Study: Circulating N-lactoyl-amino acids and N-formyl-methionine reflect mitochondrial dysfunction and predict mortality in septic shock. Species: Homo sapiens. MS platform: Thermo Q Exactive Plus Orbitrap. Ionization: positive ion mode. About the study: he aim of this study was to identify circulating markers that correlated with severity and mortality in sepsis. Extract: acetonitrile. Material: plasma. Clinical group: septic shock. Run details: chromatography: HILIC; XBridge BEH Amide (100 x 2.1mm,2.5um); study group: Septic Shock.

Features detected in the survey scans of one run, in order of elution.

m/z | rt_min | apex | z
560.327 | 2.07 | 8.1e5 | 1
516.301 | 2.07 | 7.4e5 | 1
377.233 | 2.07 | 6.9e5 | 2
472.275 | 2.07 | 5.2e5 | 1
355.220 | 2.07 | 4.2e5 | 2
373.205 | 2.07 | 3.8e5 | -
736.432 | 2.07 | 3.5e5 | 1
223.084 | 2.07 | 3.4e5 | -
239.077 | 2.07 | 3.1e5 | -
428.249 | 2.07 | 3.0e5 | 1
357.235 | 2.07 | 2.9e5 | -
230.186 | 2.07 | 2.6e5 | -
173.129 | 2.07 | 2.3e5 | -
180.102 | 2.07 | 1.9e5 | -
174.112 | 2.07 | 1.6e5 | -
384.222 | 2.07 | 1.5e5 | -
346.707 | 2.07 | 1.5e5 | 2
199.108 | 2.07 | 1.4e5 | -
244.191 | 2.07 | 1.4e5 | -
904.590 | 2.07 | 1.4e5 | 1
337.142 | 2.07 | 1.1e5 | -
390.733 | 2.07 | 1.0e5 | 2
411.330 | 2.07 | 9.7e4 | -
229.143 | 2.07 | 8.5e4 | -
314.149 | 2.07 | 7.9e4 | -
904.829 | 2.07 | 7.8e4 | -
211.133 | 2.07 | 7.3e4 | -
323.170 | 2.07 | 7.1e4 | -
324.693 | 2.07 | 6.6e4 | -
648.380 | 2.09 | 7.7e5 | 1
185.117 | 2.09 | 2.1e5 | -
357.279 | 2.09 | 1.8e5 | -
376.096 | 2.09 | 1.7e5 | -
212.118 | 2.09 | 1.7e5 | -
226.180 | 2.09 | 1.6e5 | -
333.207 | 2.09 | 1.4e5 | -
185.143 | 2.09 | 1.2e5 | -
300.090 | 2.09 | 1.0e5 | -
740.463 | 2.09 | 9.4e4 | -
185.214 | 2.09 | 8.2e4 | -
266.207 | 2.09 | 7.8e4 | -
348.722 | 2.09 | 7.7e4 | -
244.052 | 2.09 | 7.2e4 | -
373.083 | 2.09 | 7.2e4 | -
599.249 | 2.09 | 7.0e4 | -
309.185 | 2.09 | 6.6e4 | -
258.218 | 2.09 | 6.5e4 | -
185.135 | 2.11 | 2.9e5 | -
251.175 | 2.11 | 2.3e5 | -
368.720 | 2.11 | 1.3e5 | -
160.043 | 2.11 | 1.2e5 | -
233.149 | 2.11 | 7.3e4 | -
393.227 | 2.13 | 9.2e5 | 1
261.065 | 2.13 | 8.7e5 | 1
608.385 | 2.13 | 5.5e5 | 1
692.406 | 2.13 | 5.4e5 | 1
189.127 | 2.13 | 5.2e5 | 1
429.073 | 2.13 | 3.3e5 | -
605.357 | 2.13 | 2.5e5 | -
297.185 | 2.13 | 2.4e5 | 1
375.217 | 2.13 | 2.3e5 | 1
401.262 | 2.13 | 2.1e5 | 2
339.195 | 2.13 | 2.1e5 | 1
126.066 | 2.13 | 1.7e5 | -
430.064 | 2.13 | 1.7e5 | -
478.197 | 2.13 | 1.3e5 | -
357.737 | 2.13 | 1.1e5 | -
250.093 | 2.13 | 1.0e5 | -
781.461 | 2.13 | 1.0e5 | -
232.166 | 2.13 | 1.0e5 | -
281.154 | 2.13 | 7.5e4 | -
451.280 | 2.13 | 6.5e4 | -
170.081 | 2.15 | 1.2e6 | 1
138.091 | 2.15 | 1.1e6 | 1
399.246 | 2.15 | 6.6e5 | -
410.326 | 2.15 | 2.4e5 | -
302.215 | 2.15 | 2.3e5 | -
321.185 | 2.15 | 1.3e5 | -
137.063 | 2.15 | 9.2e4 | -
467.301 | 2.15 | 6.3e4 | -
75.055 | 2.17 | 7.0e5 | -
199.181 | 2.17 | 6.6e4 | -
124.897 | 2.17 | 6.4e4 | -
95.024 | 2.19 | 1.2e6 | -
104.071 | 2.19 | 9.7e5 | -
217.097 | 2.19 | 9.6e5 | -
307.202 | 2.19 | 9.0e5 | -
209.090 | 2.19 | 8.4e5 | 1
167.074 | 2.19 | 6.7e5 | 1
220.060 | 2.19 | 4.9e5 | -
357.206 | 2.19 | 2.5e5 | -
123.047 | 2.19 | 2.1e5 | -
345.283 | 2.19 | 1.3e5 | -
333.144 | 2.19 | 1.3e5 | -
149.063 | 2.19 | 1.2e5 | -
225.064 | 2.19 | 1.0e5 | -
148.039 | 2.19 | 9.2e4 | -
422.262 | 2.19 | 7.8e4 | -
135.047 | 2.19 | 7.2e4 | -
194.092 | 2.19 | 7.0e4 | -
87.044 | 2.19 | 6.6e4 | -
165.077 | 2.19 | 6.6e4 | -
146.064 | 2.19 | 6.6e4 | -
341.252 | 2.19 | 6.5e4 | -
605.333 | 2.19 | 6.4e4 | -
186.056 | 2.19 | 6.3e4 | -
194.104 | 2.21 | 3.8e5 | -
399.748 | 2.21 | 2.6e5 | 2
384.079 | 2.21 | 2.2e5 | -
211.108 | 2.21 | 1.4e5 | -
141.066 | 2.21 | 8.5e4 | -
568.339 | 2.21 | 8.2e4 | -
486.197 | 2.21 | 7.4e4 | -
366.265 | 2.21 | 6.8e4 | -
377.157 | 2.23 | 6.8e5 | 1
166.086 | 2.23 | 1.8e5 | -
392.127 | 2.23 | 1.7e5 | -
194.066 | 2.23 | 1.6e5 | -
379.750 | 2.23 | 1.0e5 | -
196.072 | 2.23 | 9.8e4 | -
509.312 | 2.23 | 9.2e4 | -
491.152 | 2.23 | 6.9e4 | -
522.355 | 2.25 | 1.1e6 | 1
164.074 | 2.25 | 8.5e5 | -
328.248 | 2.25 | 7.1e5 | -
524.371 | 2.25 | 6.8e5 | 1
421.259 | 2.25 | 5.8e5 | 2
393.131 | 2.25 | 5.2e5 | 1
130.159 | 2.25 | 4.7e5 | 1
176.058 | 2.25 | 4.4e5 | -
658.287 | 2.25 | 4.3e5 | 1
443.272 | 2.25 | 4.0e5 | 2
597.287 | 2.25 | 3.8e5 | 1
544.339 | 2.25 | 3.5e5 | 1
154.063 | 2.25 | 3.4e5 | -
780.458 | 2.25 | 2.2e5 | -
494.324 | 2.25 | 1.9e5 | -
127.050 | 2.25 | 1.5e5 | -
308.205 | 2.25 | 1.5e5 | -
365.255 | 2.25 | 1.4e5 | -
487.299 | 2.25 | 1.4e5 | 2
423.274 | 2.25 | 1.4e5 | -
824.485 | 2.25 | 1.2e5 | -
465.787 | 2.25 | 1.2e5 | 2
546.354 | 2.25 | 1.1e5 | -
484.083 | 2.25 | 1.1e5 | -
105.070 | 2.25 | 1.1e5 | -
510.355 | 2.25 | 1.0e5 | -
504.275 | 2.25 | 1.0e5 | -
305.150 | 2.25 | 9.0e4 | -
445.288 | 2.25 | 8.0e4 | -
285.181 | 2.25 | 7.8e4 | -
115.075 | 2.25 | 7.3e4 | -
440.337 | 2.25 | 6.5e4 | -
399.139 | 2.27 | 2.6e5 | 1
462.202 | 2.27 | 1.6e5 | -
329.183 | 2.27 | 1.3e5 | -
218.100 | 2.27 | 1.2e5 | -
121.028 | 2.27 | 1.1e5 | -
415.113 | 2.27 | 1.0e5 | -
442.353 | 2.27 | 1.0e5 | -
526.293 | 2.27 | 8.8e4 | -
450.180 | 2.27 | 8.0e4 | -
381.227 | 2.27 | 8.0e4 | -
449.309 | 2.27 | 7.3e4 | -
534.295 | 2.27 | 7.0e4 | -
598.266 | 2.27 | 6.5e4 | -
917.826 | 2.27 | 6.3e4 | -
168.123 | 2.29 | 9.1e5 | 1
133.086 | 2.29 | 6.7e5 | -
522.223 | 2.29 | 9.8e4 | -
75.044 | 2.31 | 1.9e5 | -
189.052 | 2.31 | 1.5e5 | -
154.050 | 2.33 | 1.4e6 | 1
130.086 | 2.33 | 6.3e5 | -
124.076 | 2.33 | 3.6e5 | -
241.093 | 2.33 | 3.0e5 | -
123.092 | 2.33 | 2.3e5 | -
108.044 | 2.33 | 1.5e5 | -
382.143 | 2.33 | 1.5e5 | -
127.087 | 2.33 | 1.5e5 | -
175.047 | 2.35 | 1.4e6 | 1
116.071 | 2.35 | 1.3e6 | 1
106.065 | 2.35 | 6.6e5 | -
194.081 | 2.35 | 5.1e5 | -
259.177 | 2.35 | 4.5e5 | 1
518.321 | 2.35 | 3.6e5 | 1
223.105 | 2.35 | 3.2e5 | -
448.305 | 2.35 | 2.5e5 | -
176.071 | 2.35 | 1.7e5 | -
94.065 | 2.35 | 1.6e5 | -
482.324 | 2.35 | 1.6e5 | 1
329.251 | 2.35 | 1.6e5 | -
238.107 | 2.35 | 1.3e5 | -
450.051 | 2.35 | 9.9e4 | -
470.287 | 2.35 | 9.4e4 | -
414.109 | 2.35 | 9.0e4 | -
191.022 | 2.35 | 8.5e4 | -
141.102 | 2.35 | 8.3e4 | -
416.337 | 2.35 | 8.3e4 | -
